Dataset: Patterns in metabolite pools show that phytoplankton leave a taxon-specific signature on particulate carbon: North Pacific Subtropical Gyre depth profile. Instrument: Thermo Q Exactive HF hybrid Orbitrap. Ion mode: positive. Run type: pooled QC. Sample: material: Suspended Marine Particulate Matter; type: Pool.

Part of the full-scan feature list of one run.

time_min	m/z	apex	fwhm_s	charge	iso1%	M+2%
10.55	127.039	4.2e4	3	-	-	-
10.55	372.136	3.3e4	3	-	-	-
10.55	336.275	3.0e4	7	-	-	-
10.55	127.050	2.9e4	3	-	-	-
10.55	99.014	2.3e4	11	-	-	-
10.56	216.096	3.8e4	19	-	-	-
10.56	424.364	3.3e4	3	1	23	-
10.57	111.021	1.9e5	9	-	-	-
10.57	380.337	2.4e4	4	-	-	-
10.59	130.522	2.6e4	279	-	-	-
10.60	109.522	2.4e5	399	-	-	-
10.60	299.306	2.7e4	3	-	-	-
10.62	259.165	3.3e4	3	-	-	-
10.62	388.244	2.6e4	3	-	-	-
10.62	410.226	2.6e4	3	-	-	-
10.62	433.303	2.6e4	3	-	-	-
10.63	111.021	1.8e5	4	-	-	-
10.64	91.030	7.9e4	3	-	-	-
10.65	317.211	2.4e4	3	-	-	-
10.66	111.021	1.9e5	9	-	-	-
10.66	343.154	1.4e5	7	1	23	-
10.66	388.212	1.2e5	7	1	23	-
10.66	365.136	2.9e5	7	1	22	-
10.66	105.034	6.0e4	7	-	-	-
10.66	360.181	4.5e4	6	1	30	-
10.66	285.167	2.4e4	6	-	-	-
10.67	109.023	1.7e5	422	-	-	-
10.67	279.159	1.7e5	6	1	19	-
10.67	156.991	7.3e4	100	-	-	-
10.67	348.162	4.5e4	7	-	-	-
10.67	301.141	3.0e4	5	-	-	-
10.67	141.984	2.5e4	13	-	-	-
10.67	326.194	2.2e4	6	-	-	-
10.69	430.889	4.0e4	3	-	-	-
10.69	432.886	2.8e4	3	-	-	-
10.69	730.496	4.0e4	6	-	-	-
10.70	277.180	2.3e4	7	-	-	-
10.71	205.086	2.7e4	6	-	-	-
10.72	91.030	7.5e4	7	-	-	-
10.74	341.267	6.2e4	3	1	18	-
10.74	319.285	5.9e4	3	1	18	-
10.74	336.311	3.6e4	4	1	21	-
10.74	325.293	3.2e4	3	-	-	-
10.75	475.298	5.1e4	3	1	32	-
10.76	297.240	2.5e4	3	-	-	-
10.77	275.258	4.8e4	3	1	17	-
10.77	281.267	2.5e4	4	-	-	-
10.79	111.021	1.6e5	1	-	-	-
10.79	99.014	2.2e4	9	-	-	-
10.81	111.021	1.6e5	3	-	-	-
10.83	141.984	2.4e4	4	-	-	-
10.84	238.199	3.5e4	4	-	-	-
10.86	111.021	1.8e5	3	-	-	-
10.87	216.096	3.2e4	3	-	-	-
10.87	389.112	2.2e4	3	-	-	-
10.88	141.047	5.3e4	2	-	-	-
10.91	256.264	3.5e4	4	1	17	-
10.91	127.039	1.9e5	2	-	-	-
10.91	111.044	3.4e4	3	-	-	-
10.91	216.095	3.0e4	9	-	-	-
10.91	153.033	2.8e4	217	-	-	-
10.91	526.432	2.6e4	4	1	27	-
10.91	152.036	2.4e4	243	-	-	-
10.93	91.030	8.5e4	7	-	-	-
10.94	358.202	1.8e5	3	1	23	-
10.94	319.152	1.7e5	3	1	20	-
10.94	482.406	7.0e4	4	1	28	-
10.94	181.015	3.4e4	442	-	-	-
10.94	141.984	2.2e4	6	-	-	-
10.94	131.035	2.2e4	10	-	-	-
10.94	335.126	1.9e5	3	1	20	-
10.94	219.175	5.0e4	6	1	21	-
10.94	216.096	3.2e4	9	-	-	-
10.94	343.097	2.5e4	3	-	-	-
10.95	127.039	3.5e5	2	-	-	-
10.95	205.086	2.2e5	3	1	11	-
10.95	190.050	1.4e5	3	1	12	-
10.95	141.047	1.4e5	2	1	9	-
10.95	130.087	6.0e4	2	-	-	-
10.95	111.044	5.5e4	2	-	-	-
10.95	96.045	4.8e4	2	-	-	-
10.95	99.045	4.4e4	2	-	-	-
10.95	113.024	3.8e4	2	-	-	-
10.95	124.040	3.6e4	2	-	-	-
10.95	121.029	3.2e4	3	-	-	-
10.95	123.056	3.2e4	2	-	-	-
10.95	98.061	3.1e4	2	-	-	-
10.95	128.071	2.8e4	3	-	-	-
10.95	102.055	2.7e4	3	-	-	-
10.95	112.076	2.7e4	3	-	-	-
10.95	283.263	2.5e4	7	-	-	-
10.96	438.380	1.3e5	4	1	25	-
10.96	123.049	1.3e5	112	-	-	-
10.96	443.335	8.1e4	4	1	24	-
10.96	421.353	3.1e4	4	1	33	-
10.97	111.021	1.8e5	3	-	-	-
10.97	297.243	3.0e4	8	-	-	-
10.97	123.046	2.2e4	4	-	-	-
10.98	394.353	1.6e5	4	1	24	-
10.98	195.123	5.1e4	9	1	10	-
